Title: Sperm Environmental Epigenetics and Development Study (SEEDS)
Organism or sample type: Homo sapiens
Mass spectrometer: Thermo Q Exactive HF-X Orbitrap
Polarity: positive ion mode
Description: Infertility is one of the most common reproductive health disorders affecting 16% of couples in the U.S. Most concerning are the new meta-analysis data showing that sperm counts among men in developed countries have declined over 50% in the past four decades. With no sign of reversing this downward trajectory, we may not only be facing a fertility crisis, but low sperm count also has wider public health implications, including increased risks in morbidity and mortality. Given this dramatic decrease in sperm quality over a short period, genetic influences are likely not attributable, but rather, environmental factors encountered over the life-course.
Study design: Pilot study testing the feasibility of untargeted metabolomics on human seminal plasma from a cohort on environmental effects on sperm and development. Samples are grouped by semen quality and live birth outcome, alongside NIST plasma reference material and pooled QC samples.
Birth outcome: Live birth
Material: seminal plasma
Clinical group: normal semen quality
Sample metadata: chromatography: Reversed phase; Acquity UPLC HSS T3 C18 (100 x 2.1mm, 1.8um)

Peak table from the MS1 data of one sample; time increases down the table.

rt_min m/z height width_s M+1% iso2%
7.65 577.7969 6.4e6 5 - -
7.65 577.5462 5.7e6 10 83 -
7.65 572.0933 4.2e6 5 - -
7.65 609.8114 4.1e6 6 - -
7.65 743.3754 3.0e6 13 55 -
7.65 743.6274 2.7e6 21 - -
7.65 609.5609 2.5e6 8 114 -
7.65 153.1274 2.4e6 21 - -
7.65 610.3118 1.3e6 19 - -
7.68 197.0785 4.1e6 6 - -
7.68 714.8647 4.0e6 5 52 -
7.68 714.6141 3.2e6 5 119 -
7.68 572.2936 2.8e6 8 - -
7.68 571.8927 2.3e6 6 - -
7.68 572.4934 1.8e6 8 - -
7.70 598.3196 2.3e6 11 - -
7.70 598.0688 1.9e6 11 - -
7.70 396.2743 1.8e6 8 - -
7.70 553.9438 1.7e6 19 86 -
7.76 635.3348 2.0e7 5 - -
7.76 624.9108 5.4e6 5 - -
7.76 625.1115 3.7e6 6 - -
7.76 777.3974 3.4e6 5 - -
7.76 628.1049 3.4e6 6 - -
7.76 614.3175 1.9e6 11 - -
7.76 777.6486 1.6e6 5 - -
7.76 605.3547 1.0e6 11 - -
7.76 657.8662 1.0e6 13 - -
7.78 665.7504 1.6e7 6 - -
7.78 831.9375 7.0e6 6 - -
7.78 598.8222 2.4e6 6 - -
7.78 598.5709 2.4e6 14 114 -
7.78 607.0551 2.3e6 11 - -
7.81 166.9849 1.1e7 11 - -
7.81 274.2010 9.9e6 6 - -
7.81 554.6145 1.2e6 13 - -
7.83 682.5949 4.3e6 5 - -
7.83 682.8457 3.4e6 5 - -
7.83 620.0998 1.1e6 11 - -
7.83 213.1097 1.1e6 6 - -
